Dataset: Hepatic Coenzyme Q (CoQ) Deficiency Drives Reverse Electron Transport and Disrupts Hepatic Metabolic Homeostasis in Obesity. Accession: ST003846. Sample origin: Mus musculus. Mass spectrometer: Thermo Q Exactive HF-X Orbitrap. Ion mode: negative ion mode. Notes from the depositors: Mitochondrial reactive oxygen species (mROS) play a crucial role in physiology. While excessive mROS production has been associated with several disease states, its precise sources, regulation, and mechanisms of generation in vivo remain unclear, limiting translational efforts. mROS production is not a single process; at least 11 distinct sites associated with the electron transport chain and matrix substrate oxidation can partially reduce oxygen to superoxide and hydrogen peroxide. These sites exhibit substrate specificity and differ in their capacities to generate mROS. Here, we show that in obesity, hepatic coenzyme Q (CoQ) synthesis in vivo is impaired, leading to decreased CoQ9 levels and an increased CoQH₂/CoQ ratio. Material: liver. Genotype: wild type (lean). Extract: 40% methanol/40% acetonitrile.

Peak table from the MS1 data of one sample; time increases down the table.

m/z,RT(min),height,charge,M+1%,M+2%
100.986,17.38,1.4e5,-,-,-
94.997,17.38,2.2e4,-,-,-
238.947,17.38,1.9e4,-,-,-
94.998,17.41,2.5e4,-,-,-
179.038,17.52,7.7e4,-,-,-
98.972,17.60,7.6e4,-,-,-
156.005,17.60,2.4e4,-,-,-
293.946,17.67,3.7e4,1,16,-
172.999,17.72,3.0e4,1,16,-
293.891,17.75,6.2e4,-,-,-
94.998,17.75,2.7e4,-,-,-
234.922,17.77,1.6e5,-,-,-
136.937,17.77,2.0e4,-,-,-
258.958,17.77,1.6e4,-,-,-
156.945,17.80,1.2e5,-,-,-
312.899,17.80,5.9e4,-,-,-
173.041,17.80,1.6e4,-,-,-
370.869,17.82,1.2e5,1,26,18
311.902,17.82,8.4e4,1,11,-
134.973,17.82,7.0e4,-,-,-
156.999,17.82,3.8e4,-,-,-
136.862,17.82,2.9e4,-,-,-
94.964,17.82,2.9e4,-,-,-
336.965,17.82,2.5e4,-,-,-
172.917,17.84,3.7e4,-,-,-
156.952,17.87,2.5e4,-,-,-
156.002,17.89,6.4e4,-,-,-
178.984,17.89,5.1e4,-,-,-
256.961,17.91,1.4e5,-,-,-
198.966,17.91,4.1e4,-,-,-
175.955,17.91,2.8e4,-,-,-
175.962,17.91,1.7e4,-,-,-
334.939,17.94,5.5e4,1,22,-
294.889,17.94,3.8e4,-,-,-
257.961,17.94,2.0e4,-,-,-
314.928,17.94,2.0e4,-,-,-
173.000,17.96,3.6e4,-,-,-
94.998,17.96,2.9e4,-,-,-
180.935,17.96,2.6e4,-,-,-
254.961,18.03,1.5e5,-,-,-
